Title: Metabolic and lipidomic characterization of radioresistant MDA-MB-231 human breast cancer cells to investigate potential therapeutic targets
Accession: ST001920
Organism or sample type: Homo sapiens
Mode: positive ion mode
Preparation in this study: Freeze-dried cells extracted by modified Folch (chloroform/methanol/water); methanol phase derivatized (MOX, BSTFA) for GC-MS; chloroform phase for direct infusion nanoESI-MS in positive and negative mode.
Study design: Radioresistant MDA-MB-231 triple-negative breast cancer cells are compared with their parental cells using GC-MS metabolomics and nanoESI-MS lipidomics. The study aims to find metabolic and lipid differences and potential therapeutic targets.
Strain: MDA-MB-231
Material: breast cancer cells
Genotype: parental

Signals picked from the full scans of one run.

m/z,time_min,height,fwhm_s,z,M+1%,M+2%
1010.3,0.02,3.0e4,3,-,-,-
761.2,0.02,2.8e4,1,-,-,-
626.4,0.02,1.6e4,2,-,-,-
897.3,0.02,1.5e4,1,-,-,-
592.4,0.03,2.3e4,4,-,-,-
785.3,0.03,2.1e4,1,-,-,-
794.5,0.03,1.9e4,6,-,-,-
804.6,0.03,2.9e4,2,-,-,-
609.0,0.03,2.6e4,1,-,-,-
785.7,0.03,2.2e4,3,-,-,-
684.0,0.03,1.6e4,4,1,57,-
822.7,0.04,2.6e4,1,-,-,-
1168.3,0.04,1.7e4,8,-,-,-
975.6,0.04,1.5e4,1,-,-,-
1055.1,0.04,2.3e4,1,-,-,-
774.9,0.04,2.0e4,1,-,-,-
685.0,0.04,1.8e4,4,-,-,-
1035.1,0.04,1.5e4,1,-,-,-
758.6,0.05,3.0e4,3,-,-,-
609.9,0.05,2.9e4,11,-,-,-
785.7,0.05,2.8e4,10,-,-,-
734.7,0.05,2.2e4,1,-,-,-
772.8,0.05,1.9e4,3,-,-,-
504.5,0.05,1.5e4,4,-,-,-
630.2,0.05,1.4e4,2,-,-,-
821.8,0.05,2.0e4,1,-,-,-
624.4,0.05,1.5e4,2,-,-,-
718.7,0.05,1.7e4,3,-,-,-
985.2,0.05,2.3e4,3,-,-,-
831.7,0.05,1.8e4,9,-,-,-
532.5,0.05,1.8e4,2,-,-,-
817.8,0.06,2.8e4,9,-,-,-
799.2,0.06,1.7e4,3,-,-,-
772.3,0.06,1.4e4,4,-,-,-
758.2,0.06,2.5e4,4,-,-,-
808.9,0.06,1.8e4,2,-,-,-
805.7,0.06,1.5e4,1,-,-,-
630.7,0.06,1.6e4,2,-,-,-
616.6,0.06,1.5e4,2,-,-,-
611.1,0.06,2.9e4,3,-,-,-
